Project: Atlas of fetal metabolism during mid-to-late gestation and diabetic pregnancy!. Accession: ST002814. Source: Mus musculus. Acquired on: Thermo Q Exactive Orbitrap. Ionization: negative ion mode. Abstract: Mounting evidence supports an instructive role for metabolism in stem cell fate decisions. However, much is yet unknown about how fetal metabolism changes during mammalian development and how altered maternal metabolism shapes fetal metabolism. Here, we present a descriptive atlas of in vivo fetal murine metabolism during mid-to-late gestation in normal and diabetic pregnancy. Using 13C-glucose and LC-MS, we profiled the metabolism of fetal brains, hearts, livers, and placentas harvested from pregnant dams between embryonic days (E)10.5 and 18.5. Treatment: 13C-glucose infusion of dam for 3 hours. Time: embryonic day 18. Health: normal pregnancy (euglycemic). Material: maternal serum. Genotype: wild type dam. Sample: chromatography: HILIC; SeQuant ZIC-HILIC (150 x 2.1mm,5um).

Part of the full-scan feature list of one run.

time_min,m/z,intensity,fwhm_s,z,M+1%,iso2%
6.89,217.0816,5.2e4,18,-,-,-
6.93,94.9234,5.5e5,27,-,-,-
6.93,299.0228,5.3e5,15,1,24,14
6.93,96.9785,3.5e5,21,-,-,-
6.93,157.0571,3.4e5,21,-,-,-
6.93,156.9821,2.9e5,15,-,-,-
6.93,263.9977,2.7e5,27,-,-,-
6.93,96.9424,2.3e5,12,-,-,-
6.93,176.0080,2.0e5,15,-,-,-
6.93,118.0629,2.0e5,15,-,-,-
6.93,325.0249,2.0e5,15,-,-,-
6.93,185.0108,1.9e5,18,-,-,-
6.93,306.0987,1.7e5,15,-,-,-
6.93,195.8093,1.7e5,34,-,-,-
6.93,72.0075,1.5e5,15,-,-,-
6.93,118.0150,1.4e5,12,-,-,-
6.93,233.0766,1.2e5,15,-,-,-
6.93,298.0267,1.2e5,15,-,-,-
6.93,96.9204,1.2e5,27,-,-,-
6.93,223.0372,1.1e5,30,-,-,-
6.93,110.8972,1.1e5,24,-,-,-
6.93,306.0112,1.1e5,27,-,-,-
6.93,272.9526,1.1e5,15,-,-,-
6.93,176.0549,1.0e5,24,-,-,-
6.93,162.8373,9.9e4,18,-,-,-
6.93,321.0812,9.9e4,15,-,-,-
6.93,308.9291,8.9e4,18,-,-,-
6.93,139.9828,8.0e4,12,-,-,-
6.93,102.0179,7.7e4,43,-,-,-
6.93,154.9266,7.6e4,24,-,-,-
6.93,157.0603,5.0e4,18,-,-,-
6.99,195.0401,5.1e5,15,1,21,-
6.99,194.9761,4.7e5,12,-,-,-
6.99,263.9890,4.7e5,21,1,22,-
6.99,195.0422,4.6e5,15,1,23,-
6.99,214.9948,3.9e5,24,1,21,32
6.99,133.0504,3.6e5,24,-,-,-
6.99,215.1129,3.0e5,25,-,-,-
6.99,298.1128,2.9e5,18,-,-,-
6.99,265.9957,2.8e5,21,-,-,-
6.99,276.9738,2.5e5,12,-,-,-
6.99,196.0628,2.3e5,27,-,-,-
6.99,195.0378,2.2e5,15,-,-,-
6.99,304.1330,2.1e5,24,-,-,-
6.99,274.9759,1.9e5,12,-,-,-
6.99,195.0615,1.7e5,18,-,-,-
6.99,217.0636,1.6e5,34,-,-,-
6.99,215.0175,1.5e5,28,-,-,-
6.99,223.0849,1.4e5,30,-,-,-
6.99,161.0073,1.4e5,21,-,-,-
6.99,312.1187,1.3e5,12,-,-,-
6.99,255.0123,1.1e5,18,-,-,-
6.99,215.0749,1.1e5,31,-,-,-
6.99,124.9992,1.0e5,15,-,-,-
6.99,217.0718,1.0e5,30,-,-,-
6.99,205.0702,8.0e4,27,-,-,-
7.04,391.1074,5.9e5,12,-,-,-
7.04,400.0954,3.8e5,9,-,-,-
7.04,401.0987,3.3e5,9,-,-,-
7.04,221.1368,2.4e5,25,-,-,-
7.04,398.0966,2.2e5,9,-,-,-
7.04,378.1224,1.8e5,12,1,36,-
7.04,159.0645,1.3e5,21,-,-,-
7.04,235.9848,1.3e5,12,-,-,-
7.04,233.9871,1.1e5,12,-,-,-
7.04,233.0289,1.1e5,12,-,-,-
7.04,197.0655,9.7e4,15,-,-,-
7.04,223.0101,9.3e4,18,-,-,-
7.04,72.9915,8.3e4,55,-,-,-
7.04,198.0281,6.5e4,12,-,-,-
7.04,300.1191,6.2e4,21,-,-,-
7.09,382.1019,4.8e5,15,-,-,-
7.09,375.1125,4.7e5,18,-,-,-
7.09,195.0221,4.7e5,15,1,23,-
7.09,381.1326,4.2e5,18,1,29,-
7.09,388.1223,3.6e5,15,-,-,-
7.09,387.1109,2.9e5,15,-,-,-
7.09,376.1159,2.5e5,15,-,-,-
7.09,212.0191,2.3e5,15,-,-,-
7.09,392.1283,2.2e5,15,-,-,-
7.09,377.1190,1.8e5,15,-,-,-
7.09,369.0823,1.6e5,12,-,-,-
7.09,312.1047,1.6e5,12,-,-,-
7.09,292.0710,1.5e5,12,-,-,-
7.09,155.0575,9.6e4,12,-,-,-
7.09,217.1119,9.3e4,31,-,-,-
7.09,154.0391,8.8e4,15,-,-,-
7.09,351.1223,7.2e4,12,-,-,-
7.09,154.1109,6.0e4,12,-,-,-
7.14,353.0872,3.6e5,15,1,32,-
7.14,359.1079,3.1e5,15,-,-,-
7.14,215.1165,2.5e5,36,-,-,-
7.14,195.1238,2.0e5,18,-,-,-
7.14,194.9788,1.9e5,30,-,-,-
7.14,318.0941,1.7e5,21,-,-,-
7.14,115.0020,1.6e5,55,-,-,-
7.14,170.0555,1.3e5,18,-,-,-
7.14,293.0088,1.2e5,24,-,-,-
7.14,154.0812,1.1e5,15,-,-,-
7.14,327.0857,8.4e4,18,-,-,-
7.14,395.1380,8.1e4,18,-,-,-
7.14,229.0817,7.1e4,27,-,-,-
7.14,288.0841,7.0e4,12,-,-,-
7.14,282.0637,6.4e4,15,-,-,-
7.14,217.1237,3.7e4,12,-,-,-
7.19,181.9643,5.7e5,12,-,-,-
7.19,221.0627,3.5e5,36,-,-,-
7.19,334.1240,2.5e5,21,-,-,-
7.19,166.0372,2.2e5,12,-,-,-
7.19,340.1438,2.0e5,18,-,-,-
7.19,183.9614,1.9e5,9,-,-,-
7.19,221.1405,1.8e5,40,-,-,-
7.19,188.0191,1.6e5,12,-,-,-
7.19,281.0256,1.5e5,21,-,-,-
7.19,352.0916,1.2e5,12,-,-,-
7.19,335.1274,9.8e4,12,-,-,-
7.19,171.0047,8.5e4,12,-,-,-
7.19,223.1391,6.1e4,15,-,-,-
7.19,277.0316,5.9e4,37,-,-,-
7.19,154.0098,5.7e4,15,-,-,-
7.19,224.0549,4.4e4,15,-,-,-
7.24,282.0500,5.5e5,18,-,-,-
7.24,215.0421,4.1e5,36,-,-,-
7.24,214.9476,3.4e5,22,-,-,-
7.24,215.0400,3.3e5,36,-,-,-
7.24,79.9551,2.7e5,15,-,-,-
7.24,221.0603,2.6e5,33,-,-,-
7.24,386.1443,2.3e5,19,-,-,-
7.24,279.0756,2.2e5,22,-,-,-
7.24,103.9972,1.9e5,73,-,-,-
7.24,225.0527,1.9e5,34,-,-,-
7.24,277.0574,1.8e5,25,-,-,-
7.24,310.1133,1.7e5,15,1,33,-
7.24,372.1182,1.5e5,40,-,-,-
7.24,255.0754,1.5e5,19,-,-,-
7.24,316.1332,1.3e5,19,-,-,-
7.24,215.9502,9.0e4,30,-,-,-
7.24,555.1927,8.2e4,31,-,-,-
7.24,216.1181,7.3e4,34,-,-,-
7.24,281.2665,6.9e4,46,-,-,-
7.24,558.2065,6.5e4,31,-,-,-
7.24,216.9528,5.9e4,25,-,-,-
7.30,136.0500,3.8e5,34,-,-,-
7.30,220.9632,2.7e5,34,-,-,-
7.30,87.0071,2.7e5,55,-,-,-
7.30,367.1439,2.2e5,25,-,-,-
7.30,103.0294,1.9e5,34,-,-,-
7.30,90.0172,1.6e5,34,-,-,-
7.30,216.9445,1.1e5,36,-,-,-
7.30,434.1338,9.5e4,22,-,-,-
7.30,83.0122,8.9e4,31,-,-,-
7.30,223.0145,8.8e4,30,-,-,-
7.30,99.0070,6.5e4,40,-,-,-
7.30,278.2475,6.4e4,43,-,-,-
7.30,89.0319,5.9e4,28,-,-,-
7.30,88.0603,5.5e4,15,-,-,-
7.30,179.0807,5.3e4,19,-,-,-
7.30,76.0379,5.1e4,22,-,-,-
7.34,370.1130,5.5e5,34,-,-,-
7.34,313.1336,5.5e5,22,1,20,27
7.34,307.1131,4.6e5,25,-,-,-
7.34,123.9873,3.8e5,22,-,-,-
7.34,511.1582,3.3e5,19,-,-,-
7.34,214.9994,3.1e5,12,1,24,38
7.34,221.0181,2.7e5,12,-,-,-
7.34,117.0360,2.4e5,28,-,-,-
7.34,636.1729,2.3e5,16,-,-,-
7.34,308.1166,2.3e5,25,-,-,-
7.34,72.0156,2.2e5,34,-,-,-
7.34,432.1269,2.1e5,22,-,-,-
7.34,438.1470,2.0e5,22,-,-,-
7.34,73.0190,1.9e5,31,-,-,-
7.34,100.0289,1.8e5,34,-,-,-
7.34,122.0434,1.8e5,34,-,-,-
7.34,294.0274,1.8e5,28,-,-,-
7.34,309.1200,1.7e5,25,-,-,-
7.34,164.0539,1.6e5,34,-,-,-
7.34,378.1391,1.5e5,28,-,-,-
7.34,433.1302,1.5e5,22,-,-,-
7.34,132.0365,1.3e5,28,-,-,-
7.34,214.9885,1.2e5,12,-,-,-
7.34,761.1861,1.1e5,12,-,-,-
7.34,380.0894,9.7e4,22,-,-,-
7.34,182.8966,9.3e4,67,-,-,-
7.34,182.9375,8.8e4,43,-,-,-
7.34,151.0505,7.9e4,28,-,-,-
7.34,886.2003,7.4e4,16,-,-,-
7.39,359.1178,5.7e5,28,-,-,-
7.39,131.0332,5.6e5,34,-,-,-
7.39,102.0261,5.3e5,31,-,-,-
7.39,505.1035,5.0e5,22,1,13,-
7.39,115.0294,4.2e5,31,-,-,-
7.39,120.0366,4.0e5,34,-,-,-
7.39,184.0712,3.8e5,28,-,-,-
7.39,124.0243,3.7e5,21,-,-,-
7.39,162.0472,3.5e5,28,-,-,-
7.39,123.9997,3.2e5,28,-,-,-
7.39,85.0279,3.1e5,34,-,-,-
7.39,149.0438,3.1e5,34,-,-,-
7.39,360.1212,3.0e5,28,-,-,-
